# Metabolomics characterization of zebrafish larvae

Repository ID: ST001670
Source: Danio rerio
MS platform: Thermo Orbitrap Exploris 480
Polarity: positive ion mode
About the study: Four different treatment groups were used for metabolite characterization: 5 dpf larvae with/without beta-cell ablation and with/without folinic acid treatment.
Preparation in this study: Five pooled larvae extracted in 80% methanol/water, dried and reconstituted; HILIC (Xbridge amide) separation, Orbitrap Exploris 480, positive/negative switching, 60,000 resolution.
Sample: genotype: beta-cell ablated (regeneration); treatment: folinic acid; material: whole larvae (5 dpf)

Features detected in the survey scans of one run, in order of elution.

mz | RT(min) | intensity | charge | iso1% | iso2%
177.123 | 6.54 | 1.4e5 | - | - | -
192.011 | 6.54 | 8.2e4 | - | - | -
262.130 | 6.54 | 7.1e4 | - | - | -
162.059 | 6.56 | 6.8e5 | - | - | -
153.054 | 6.56 | 4.9e5 | 1 | 5 | -
168.052 | 6.56 | 4.0e5 | - | - | -
197.115 | 6.56 | 2.9e5 | - | - | -
186.112 | 6.56 | 2.8e5 | - | - | -
210.110 | 6.56 | 2.0e5 | - | - | -
273.121 | 6.56 | 1.8e5 | - | - | -
265.075 | 6.56 | 1.8e5 | - | - | -
272.102 | 6.56 | 1.3e5 | - | - | -
163.109 | 6.56 | 1.2e5 | - | - | -
199.999 | 6.56 | 1.2e5 | - | - | -
268.129 | 6.56 | 1.2e5 | - | - | -
279.180 | 6.56 | 9.7e4 | - | - | -
210.062 | 6.56 | 9.6e4 | - | - | -
196.021 | 6.56 | 9.3e4 | - | - | -
153.041 | 6.56 | 9.0e4 | - | - | -
161.055 | 6.56 | 8.9e4 | - | - | -
184.041 | 6.56 | 8.3e4 | - | - | -
175.036 | 6.56 | 8.2e4 | - | - | -
637.189 | 6.56 | 7.6e4 | - | - | -
341.062 | 6.56 | 7.4e4 | - | - | -
240.157 | 6.56 | 7.2e4 | - | - | -
387.112 | 6.57 | 2.8e5 | 1 | 20 | -
219.134 | 6.57 | 2.0e5 | - | - | -
760.223 | 6.57 | 1.8e5 | - | - | -
655.183 | 6.57 | 1.0e5 | - | - | -
170.129 | 6.57 | 8.7e4 | - | - | -
283.129 | 6.57 | 8.1e4 | - | - | -
761.456 | 6.57 | 7.5e4 | 1 | 37 | -
759.221 | 6.57 | 6.9e4 | - | - | -
255.243 | 6.58 | 7.1e4 | - | - | -
357.177 | 6.59 | 1.8e5 | 1 | 20 | -
244.154 | 6.60 | 3.1e5 | 1 | 11 | -
389.141 | 6.60 | 2.3e5 | - | - | -
526.153 | 6.60 | 9.6e4 | - | - | -
99.092 | 6.60 | 8.4e4 | - | - | -
192.138 | 6.60 | 8.4e4 | - | - | -
306.049 | 6.60 | 7.8e4 | - | - | -
356.147 | 6.61 | 3.4e5 | 1 | 19 | -
411.125 | 6.61 | 3.2e5 | 1 | 22 | -
154.138 | 6.61 | 3.1e5 | - | - | -
345.102 | 6.61 | 2.7e5 | 1 | 17 | -
343.086 | 6.61 | 9.6e4 | - | - | -
218.081 | 6.61 | 8.9e4 | - | - | -
194.118 | 6.62 | 2.0e5 | - | - | -
200.197 | 6.62 | 1.5e5 | - | - | -
526.176 | 6.62 | 1.5e5 | 1 | 32 | -
235.108 | 6.62 | 1.3e5 | - | - | -
289.176 | 6.62 | 1.3e5 | - | - | -
178.123 | 6.62 | 8.8e4 | - | - | -
282.156 | 6.64 | 5.6e5 | 1 | 13 | -
402.130 | 6.64 | 4.6e5 | 1 | 21 | -
202.034 | 6.64 | 3.5e5 | - | - | -
213.187 | 6.64 | 2.7e5 | - | - | -
175.086 | 6.64 | 8.8e4 | - | - | -
157.076 | 6.65 | 4.5e5 | 1 | 12 | -
158.084 | 6.65 | 4.4e5 | 1 | 19 | -
156.040 | 6.65 | 2.0e5 | - | - | -
198.062 | 6.65 | 1.7e5 | - | - | -
218.128 | 6.65 | 1.3e5 | - | - | -
170.060 | 6.65 | 1.2e5 | - | - | -
160.076 | 6.65 | 6.6e4 | - | - | -
228.080 | 6.66 | 4.8e5 | 1 | 8 | -
296.149 | 6.66 | 2.8e5 | 1 | 17 | -
146.060 | 6.66 | 2.6e5 | - | - | -
314.208 | 6.66 | 1.7e5 | - | - | -
221.092 | 6.66 | 1.6e5 | - | - | -
219.076 | 6.66 | 1.4e5 | - | - | -
200.105 | 6.66 | 8.4e4 | - | - | -
167.083 | 6.66 | 8.2e4 | - | - | -
442.183 | 6.67 | 5.8e5 | 1 | 25 | -
220.083 | 6.67 | 4.2e5 | 1 | 12 | -
160.037 | 6.67 | 2.1e5 | - | - | -
206.094 | 6.67 | 1.5e5 | - | - | -
346.055 | 6.67 | 1.2e5 | - | - | -
257.259 | 6.67 | 9.2e4 | - | - | -
130.065 | 6.67 | 9.1e4 | - | - | -
282.057 | 6.67 | 8.3e4 | - | - | -
287.088 | 6.67 | 8.2e4 | - | - | -
174.112 | 6.67 | 7.7e4 | - | - | -
194.067 | 6.67 | 7.7e4 | - | - | -
144.081 | 6.67 | 7.6e4 | - | - | -
336.061 | 6.67 | 7.1e4 | - | - | -
176.011 | 6.67 | 7.0e4 | - | - | -
497.163 | 6.68 | 4.7e5 | 1 | 18 | -
239.090 | 6.68 | 2.9e5 | - | - | -
475.180 | 6.68 | 1.9e5 | 1 | 27 | -
72.081 | 6.68 | 1.9e5 | - | - | -
89.107 | 6.68 | 1.6e5 | - | - | -
168.090 | 6.68 | 1.4e5 | - | - | -
307.144 | 6.68 | 1.4e5 | - | - | -
320.084 | 6.68 | 8.7e4 | - | - | -
228.130 | 6.68 | 7.5e4 | - | - | -
716.206 | 6.69 | 1.6e5 | - | - | -
188.176 | 6.69 | 1.3e5 | - | - | -
131.049 | 6.69 | 1.3e5 | - | - | -
167.083 | 6.69 | 1.2e5 | - | - | -
261.072 | 6.69 | 8.2e4 | - | - | -
178.134 | 6.70 | 3.7e5 | 1 | 13 | -
262.119 | 6.70 | 9.8e4 | - | - | -
403.172 | 6.70 | 9.7e4 | - | - | -
388.135 | 6.70 | 8.0e4 | - | - | -
715.204 | 6.70 | 7.4e4 | - | - | -
175.110 | 6.70 | 6.8e4 | - | - | -
274.176 | 6.70 | 6.8e4 | - | - | -
257.067 | 6.70 | 6.6e4 | - | - | -
176.113 | 6.72 | 5.0e5 | - | - | -
149.060 | 6.72 | 3.0e5 | - | - | -
359.125 | 6.72 | 1.6e5 | 1 | 20 | -
239.113 | 6.72 | 1.5e5 | - | - | -
379.149 | 6.72 | 1.4e5 | - | - | -
248.077 | 6.72 | 1.2e5 | - | - | -
301.096 | 6.72 | 9.0e4 | - | - | -
190.086 | 6.72 | 8.5e4 | - | - | -
408.180 | 6.72 | 7.4e4 | - | - | -
519.220 | 6.73 | 3.4e5 | 1 | 26 | -
103.054 | 6.73 | 1.4e5 | - | - | -
167.083 | 6.73 | 1.1e5 | - | - | -
224.092 | 6.73 | 9.6e4 | - | - | -
541.202 | 6.73 | 8.8e4 | - | - | -
264.054 | 6.73 | 8.5e4 | - | - | -
503.161 | 6.73 | 7.5e4 | - | - | -
181.060 | 6.73 | 6.9e4 | - | - | -
209.092 | 6.73 | 6.6e4 | - | - | -
95.115 | 6.74 | 2.4e5 | - | - | -
210.050 | 6.74 | 8.6e4 | - | - | -
369.112 | 6.74 | 8.3e4 | - | - | -
515.183 | 6.74 | 7.4e4 | - | - | -
278.096 | 6.75 | 6.2e5 | - | - | -
256.090 | 6.75 | 4.5e5 | - | - | -
504.171 | 6.75 | 2.6e5 | - | - | -
282.049 | 6.75 | 2.5e5 | - | - | -
330.202 | 6.75 | 2.4e5 | 1 | 14 | -
499.200 | 6.75 | 1.7e5 | - | - | -
89.620 | 6.75 | 1.6e5 | - | - | -
335.128 | 6.75 | 1.6e5 | - | - | -
274.055 | 6.75 | 1.3e5 | - | - | -
277.092 | 6.75 | 1.3e5 | - | - | -
430.162 | 6.75 | 1.3e5 | - | - | -
230.158 | 6.75 | 1.2e5 | - | - | -
487.179 | 6.75 | 9.1e4 | - | - | -
196.047 | 6.75 | 8.6e4 | - | - | -
439.169 | 6.75 | 7.7e4 | - | - | -
161.128 | 6.75 | 7.2e4 | - | - | -
89.731 | 6.75 | 6.9e4 | - | - | -
266.075 | 6.76 | 7.1e5 | 1 | 10 | -
136.087 | 6.76 | 5.7e5 | - | - | -
112.051 | 6.76 | 3.6e5 | - | - | -
204.044 | 6.76 | 3.5e5 | - | - | -
119.055 | 6.76 | 2.5e5 | - | - | -
259.086 | 6.76 | 2.2e5 | - | - | -
255.111 | 6.76 | 2.0e5 | - | - | -
294.070 | 6.76 | 1.8e5 | - | - | -
77.091 | 6.77 | 1.9e5 | - | - | -
175.119 | 6.77 | 1.6e5 | - | - | -
488.309 | 6.77 | 8.4e4 | - | - | -
314.167 | 6.77 | 7.7e4 | - | - | -
405.123 | 6.77 | 7.1e4 | - | - | -
139.119 | 6.78 | 5.5e5 | - | - | -
297.102 | 6.78 | 3.4e5 | 1 | 9 | 11
273.049 | 6.78 | 3.2e5 | - | - | -
276.181 | 6.78 | 1.5e5 | - | - | -
116.071 | 6.78 | 1.1e5 | - | - | -
320.110 | 6.78 | 1.1e5 | - | - | -
416.262 | 6.78 | 1.1e5 | 1 | 37 | -
450.245 | 6.78 | 7.2e4 | - | - | -
271.097 | 6.78 | 6.7e4 | - | - | -
257.075 | 6.79 | 4.9e5 | 1 | 11 | -
133.099 | 6.79 | 2.5e5 | - | - | -
270.120 | 6.79 | 2.4e5 | 1 | 12 | -
342.170 | 6.79 | 2.0e5 | 1 | 18 | -
267.095 | 6.79 | 1.0e5 | - | - | -
326.192 | 6.79 | 1.0e5 | - | - | -
296.124 | 6.79 | 9.0e4 | - | - | -
345.187 | 6.79 | 8.1e4 | - | - | -
176.066 | 6.79 | 7.9e4 | - | - | -
257.094 | 6.79 | 7.7e4 | - | - | -
255.119 | 6.81 | 2.4e5 | - | - | -
366.187 | 6.81 | 1.3e5 | - | - | -
233.150 | 6.81 | 9.4e4 | - | - | -
214.092 | 6.81 | 8.0e4 | - | - | -
256.104 | 6.82 | 3.4e5 | 1 | 9 | -
272.099 | 6.82 | 2.3e5 | - | - | -
126.066 | 6.82 | 2.1e5 | - | - | -
189.087 | 6.82 | 1.8e5 | - | - | -
211.069 | 6.82 | 1.6e5 | - | - | -
379.104 | 6.82 | 1.3e5 | - | - | -
122.081 | 6.82 | 1.2e5 | - | - | -
453.194 | 6.82 | 8.8e4 | - | - | -
290.135 | 6.82 | 7.5e4 | - | - | -
87.044 | 6.83 | 2.9e5 | - | - | -
142.620 | 6.83 | 2.0e5 | - | - | -
369.123 | 6.83 | 2.0e5 | 1 | 14 | -
239.103 | 6.83 | 6.8e4 | - | - | -
284.233 | 6.84 | 4.6e5 | 1 | 16 | -
450.106 | 6.84 | 1.8e5 | 1 | 26 | -
212.197 | 6.84 | 6.6e4 | - | - | -
